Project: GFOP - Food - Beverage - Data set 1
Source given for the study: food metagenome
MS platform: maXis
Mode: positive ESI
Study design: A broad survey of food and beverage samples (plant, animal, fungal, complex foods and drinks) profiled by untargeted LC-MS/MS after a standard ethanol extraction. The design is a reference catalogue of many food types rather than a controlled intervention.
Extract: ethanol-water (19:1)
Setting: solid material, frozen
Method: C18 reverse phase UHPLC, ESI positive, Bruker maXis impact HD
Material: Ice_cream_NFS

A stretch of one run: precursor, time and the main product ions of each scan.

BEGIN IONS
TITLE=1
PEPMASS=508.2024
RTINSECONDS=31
167.090 12
166.086 96
149.060 4
145.051 2
131.049 4
121.084 10
120.081 100
103.055 3
END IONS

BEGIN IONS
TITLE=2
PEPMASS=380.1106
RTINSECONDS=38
274.051 4
273.050 46
255.040 19
237.030 10
221.065 16
219.020 3
204.057 4
203.138 3
203.054 81
201.125 3
182.077 9
181.073 100
138.066 15
137.081 3
END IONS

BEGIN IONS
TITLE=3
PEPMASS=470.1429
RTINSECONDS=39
467.155 3
435.105 5
418.096 7
417.094 42
403.107 3
399.086 8
289.126 8
274.054 2
273.050 23
255.040 11
237.031 5
182.075 10
181.072 100
138.067 7
END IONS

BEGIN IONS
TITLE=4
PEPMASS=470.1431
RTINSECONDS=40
435.104 6
418.097 8
417.095 46
399.083 8
374.093 2
289.126 4
273.051 24
255.039 11
237.030 5
219.017 3
218.055 3
182.075 11
181.073 100
138.066 9
END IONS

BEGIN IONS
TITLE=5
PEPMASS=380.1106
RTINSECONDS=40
374.090 2
274.053 6
273.050 46
255.039 23
237.030 9
221.064 18
219.017 5
204.057 4
203.054 73
201.124 2
182.074 12
181.072 100
138.067 14
END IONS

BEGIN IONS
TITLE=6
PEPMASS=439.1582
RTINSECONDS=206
439.158 100
271.079 5
230.118 4
145.097 6
145.046 4
127.040 7
120.084 8
103.040 12
END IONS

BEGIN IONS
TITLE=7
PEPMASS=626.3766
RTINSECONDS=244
624.034 24
623.031 100
622.030 4
559.018 3
541.009 10
540.005 3
478.991 3
477.993 2
END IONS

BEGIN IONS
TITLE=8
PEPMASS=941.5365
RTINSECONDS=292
941.534 99
825.953 19
731.455 30
730.956 27
730.381 26
441.307 36
422.175 26
421.173 77
293.134 19
292.129 100
231.170 21
181.097 37
169.135 18
136.076 54
END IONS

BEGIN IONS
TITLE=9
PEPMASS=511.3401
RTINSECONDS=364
511.341 100
468.352 5
467.354 13
END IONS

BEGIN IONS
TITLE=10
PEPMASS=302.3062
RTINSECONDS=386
302.304 100
284.295 14
106.087 9
88.077 5
END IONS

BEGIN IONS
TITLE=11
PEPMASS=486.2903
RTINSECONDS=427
315.280 5
314.274 17
313.274 100
173.022 8
155.010 10
109.101 6
98.984 5
85.103 4
END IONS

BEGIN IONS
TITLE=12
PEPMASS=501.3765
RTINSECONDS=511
501.377 100
499.400 11
END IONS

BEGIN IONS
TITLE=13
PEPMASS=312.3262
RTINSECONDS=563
312.326 100
88.076 11
END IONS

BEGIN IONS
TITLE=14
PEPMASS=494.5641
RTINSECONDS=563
494.568 100
365.094 5
END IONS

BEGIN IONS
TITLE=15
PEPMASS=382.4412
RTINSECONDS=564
382.441 100
60.469 3
END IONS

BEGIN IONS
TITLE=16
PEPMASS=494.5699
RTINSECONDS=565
494.565 100
365.107 11
END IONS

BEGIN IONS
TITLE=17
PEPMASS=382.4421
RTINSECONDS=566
382.442 100
186.219 2
158.189 3
END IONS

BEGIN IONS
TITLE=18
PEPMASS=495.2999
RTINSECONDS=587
495.301 100
365.109 6
END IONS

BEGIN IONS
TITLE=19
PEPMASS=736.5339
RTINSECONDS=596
736.533 100
595.473 1
554.511 1
365.105 2
184.073 2
87.047 1
END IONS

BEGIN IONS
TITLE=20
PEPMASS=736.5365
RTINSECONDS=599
736.533 100
592.497 2
365.113 6
184.074 6
END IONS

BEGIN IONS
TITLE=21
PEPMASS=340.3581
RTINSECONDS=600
340.357 100
338.343 4
265.272 1
264.267 1
236.234 3
184.073 8
125.000 3
89.081 1
88.077 11
86.099 1
END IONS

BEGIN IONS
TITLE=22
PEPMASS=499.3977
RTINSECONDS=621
499.399 100
496.578 10
365.111 5
END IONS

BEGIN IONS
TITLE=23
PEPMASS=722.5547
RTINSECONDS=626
722.555 100
542.501 1
262.256 1
203.051 1
184.074 1
END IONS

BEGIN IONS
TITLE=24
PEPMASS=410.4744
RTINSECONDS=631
410.474 100
214.254 3
END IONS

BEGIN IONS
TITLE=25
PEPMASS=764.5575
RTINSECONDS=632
764.564 100
624.511 9
623.505 17
365.103 5
338.275 2
337.274 5
END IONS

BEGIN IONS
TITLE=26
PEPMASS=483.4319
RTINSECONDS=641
365.110 13
144.082 100
END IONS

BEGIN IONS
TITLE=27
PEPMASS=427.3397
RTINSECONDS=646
427.342 100
425.287 7
203.055 10
165.089 5
END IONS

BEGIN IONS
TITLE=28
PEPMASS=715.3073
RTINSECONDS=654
574.494 9
573.489 12
549.401 7
548.403 34
547.398 100
536.542 3
497.268 3
459.354 3
437.366 5
431.307 3
365.106 9
195.087 11
END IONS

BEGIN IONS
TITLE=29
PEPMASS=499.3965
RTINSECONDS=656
499.397 100
365.103 5
144.081 21
END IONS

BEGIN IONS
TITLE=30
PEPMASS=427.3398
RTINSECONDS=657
427.340 100
425.296 7
365.109 8
203.054 6
END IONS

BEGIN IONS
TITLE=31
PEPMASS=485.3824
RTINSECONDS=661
485.381 100
END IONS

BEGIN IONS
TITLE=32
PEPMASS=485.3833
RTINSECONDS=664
485.382 100
365.103 6
END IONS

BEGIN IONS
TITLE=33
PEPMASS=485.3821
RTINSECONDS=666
485.381 100
365.113 5
203.054 4
END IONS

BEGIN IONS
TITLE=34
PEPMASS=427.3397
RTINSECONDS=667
427.338 100
365.112 13
205.122 6
203.053 12
177.092 9
165.091 25
164.084 7
END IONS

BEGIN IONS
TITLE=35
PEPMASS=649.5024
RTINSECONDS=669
649.501 77
647.486 100
561.448 3
560.434 4
559.433 10
533.413 3
421.291 4
419.279 7
365.105 7
355.284 8
327.249 4
321.240 6
295.222 6
293.209 12
END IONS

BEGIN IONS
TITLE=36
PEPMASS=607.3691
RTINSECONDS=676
605.429 6
551.416 6
550.414 29
549.415 100
461.359 8
439.373 11
299.217 5
271.191 7
127.109 5
82.946 9
80.950 19
END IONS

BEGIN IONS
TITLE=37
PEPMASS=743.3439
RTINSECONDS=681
600.512 4
599.508 10
577.432 10
576.434 34
575.429 100
466.406 2
465.395 8
409.328 2
383.320 3
297.210 3
271.192 8
236.240 4
END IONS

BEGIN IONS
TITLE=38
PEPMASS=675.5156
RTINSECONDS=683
675.515 86
673.502 100
587.458 6
585.452 10
447.317 4
355.283 4
321.244 7
319.224 9
293.210 6
291.191 4
END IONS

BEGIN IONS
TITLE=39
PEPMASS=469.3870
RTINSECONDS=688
469.388 100
466.539 10
END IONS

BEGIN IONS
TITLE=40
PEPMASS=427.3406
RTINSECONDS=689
427.341 100
425.458 4
365.104 4
203.052 7
END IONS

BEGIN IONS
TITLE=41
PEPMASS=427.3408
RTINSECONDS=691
427.340 100
424.491 5
365.110 9
END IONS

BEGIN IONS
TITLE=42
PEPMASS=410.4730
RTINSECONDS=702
410.473 100
242.282 2
186.225 2
END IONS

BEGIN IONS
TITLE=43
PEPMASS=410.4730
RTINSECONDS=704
410.473 100
186.224 2
END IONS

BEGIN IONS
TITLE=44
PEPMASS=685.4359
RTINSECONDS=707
685.436 100
685.290 1
END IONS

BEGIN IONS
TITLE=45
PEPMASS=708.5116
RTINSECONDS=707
708.513 4
665.460 10
664.458 45
663.454 100
609.396 9
608.394 50
607.392 98
577.437 5
553.339 6
552.331 35
551.329 82
496.270 18
495.268 66
439.206 13
END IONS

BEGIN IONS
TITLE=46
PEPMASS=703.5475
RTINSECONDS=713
703.547 100
701.533 87
615.495 7
613.485 9
447.306 6
445.297 4
419.279 6
409.334 4
383.318 4
365.106 7
321.242 6
319.221 12
294.216 4
293.206 6
END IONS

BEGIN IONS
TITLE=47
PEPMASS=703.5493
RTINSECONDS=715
703.546 100
701.530 64
616.493 3
615.499 5
613.475 5
589.490 3
445.289 3
409.336 4
383.319 3
365.105 8
321.245 4
319.225 7
293.209 8
291.198 3
END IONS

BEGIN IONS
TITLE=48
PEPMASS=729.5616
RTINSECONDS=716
729.562 100
727.547 87
727.449 7
686.440 10
685.433 21
641.508 8
640.506 4
639.501 8
590.481 5
447.309 5
445.288 5
409.327 8
319.225 11
317.209 4
END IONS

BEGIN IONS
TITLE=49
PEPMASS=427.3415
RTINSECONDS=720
427.339 100
425.490 12
424.489 12
END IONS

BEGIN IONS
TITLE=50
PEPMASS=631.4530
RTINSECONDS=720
629.475 10
565.468 6
564.466 39
563.466 100
563.377 3
90.978 7
END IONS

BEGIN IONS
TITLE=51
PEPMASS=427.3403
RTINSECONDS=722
427.340 100
425.491 9
425.284 5
424.486 11
END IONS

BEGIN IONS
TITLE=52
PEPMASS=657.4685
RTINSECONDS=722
655.491 42
655.429 7
592.462 5
591.467 12
590.481 44
589.480 100
545.455 7
377.271 6
355.285 6
90.978 6
END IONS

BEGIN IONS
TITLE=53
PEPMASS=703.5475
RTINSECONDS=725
703.548 100
701.534 22
587.469 7
475.347 5
383.312 5
365.106 7
321.243 6
293.205 4
135.002 6
END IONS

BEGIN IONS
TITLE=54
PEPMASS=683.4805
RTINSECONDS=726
681.503 7
617.486 8
616.498 44
615.497 100
END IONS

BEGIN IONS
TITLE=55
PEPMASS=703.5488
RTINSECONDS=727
703.547 100
701.536 15
587.454 4
447.313 4
366.108 4
365.105 4
293.210 8
END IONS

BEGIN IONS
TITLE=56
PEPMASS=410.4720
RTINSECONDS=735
410.474 100
186.225 4
END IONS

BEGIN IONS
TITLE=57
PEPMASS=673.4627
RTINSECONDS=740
607.482 6
606.479 42
605.476 100
605.362 4
603.500 4
461.354 5
439.377 10
433.335 7
405.293 3
355.285 3
90.978 5
END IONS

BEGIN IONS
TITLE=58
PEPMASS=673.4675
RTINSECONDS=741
670.935 3
607.482 11
606.483 37
605.477 100
603.498 8
489.395 4
467.414 9
439.393 4
433.325 4
411.343 5
383.314 4
349.229 3
END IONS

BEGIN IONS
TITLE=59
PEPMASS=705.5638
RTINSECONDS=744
705.566 100
703.542 28
617.516 8
449.318 5
409.333 4
383.314 3
324.263 3
323.253 5
END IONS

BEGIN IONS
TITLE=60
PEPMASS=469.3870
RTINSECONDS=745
469.387 100
467.501 10
466.531 12
END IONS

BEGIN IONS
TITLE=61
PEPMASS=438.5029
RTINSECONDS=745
438.505 100
END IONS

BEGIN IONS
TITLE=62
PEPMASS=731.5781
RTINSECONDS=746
731.579 100
729.567 50
643.536 3
641.517 3
605.473 5
449.321 5
447.309 3
431.313 3
323.260 5
321.240 9
319.224 3
END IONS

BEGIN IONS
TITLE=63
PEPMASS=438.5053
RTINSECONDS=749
438.503 100
END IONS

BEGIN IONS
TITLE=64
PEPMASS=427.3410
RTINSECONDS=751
427.341 100
425.493 11
424.492 19
END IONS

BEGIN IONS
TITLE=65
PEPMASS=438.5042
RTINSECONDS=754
438.505 100
436.483 4
END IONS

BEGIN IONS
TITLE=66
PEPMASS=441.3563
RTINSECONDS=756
441.356 100
439.507 14
438.502 25
END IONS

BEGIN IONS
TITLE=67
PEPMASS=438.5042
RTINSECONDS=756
438.504 100
END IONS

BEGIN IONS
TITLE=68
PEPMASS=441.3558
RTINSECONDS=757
441.355 100
439.506 19
439.375 2
438.505 33
END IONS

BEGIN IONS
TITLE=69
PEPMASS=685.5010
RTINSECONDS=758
683.522 27
619.516 13
618.518 44
617.510 100
90.978 7
END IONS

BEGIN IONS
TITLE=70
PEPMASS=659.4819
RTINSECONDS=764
659.487 4
657.495 6
593.499 11
592.502 39
591.496 100
90.979 7
END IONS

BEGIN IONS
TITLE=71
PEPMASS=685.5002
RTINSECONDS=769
683.507 4
683.438 6
619.513 12
618.514 43
617.515 100
339.288 4
90.976 4
END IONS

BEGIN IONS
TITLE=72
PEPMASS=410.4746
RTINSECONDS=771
410.473 100
END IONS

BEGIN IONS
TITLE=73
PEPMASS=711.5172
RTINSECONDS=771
709.538 10
646.529 7
645.517 14
644.534 60
643.529 100
END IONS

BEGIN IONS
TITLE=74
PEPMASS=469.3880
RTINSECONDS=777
469.387 100
467.531 5
466.541 4
END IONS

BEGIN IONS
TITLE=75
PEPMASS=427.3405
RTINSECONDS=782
427.340 100
425.488 7
425.293 3
424.489 23
365.110 4
203.054 5
135.004 5
90.978 3
END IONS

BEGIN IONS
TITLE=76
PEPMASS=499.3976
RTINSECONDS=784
499.397 100
496.574 2
366.108 4
365.108 32
204.059 2
203.053 11
185.043 4
END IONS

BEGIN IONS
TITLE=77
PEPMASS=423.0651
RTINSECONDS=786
421.232 4
367.111 7
366.109 20
365.106 100
204.059 9
203.053 58
185.044 25
END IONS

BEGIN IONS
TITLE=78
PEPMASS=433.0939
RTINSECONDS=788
367.116 5
366.108 14
365.106 100
267.046 9
226.949 14
226.913 2
204.058 2
203.053 41
185.044 14
184.892 4
158.965 24
90.978 20
END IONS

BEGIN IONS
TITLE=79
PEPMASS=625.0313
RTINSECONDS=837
623.032 17
622.029 100
558.017 4
540.007 11
477.989 4
475.994 2
393.970 2
END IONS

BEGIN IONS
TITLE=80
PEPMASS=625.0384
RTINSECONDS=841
623.032 17
622.029 100
558.017 4
540.006 10
477.990 4
475.994 2
393.971 2
END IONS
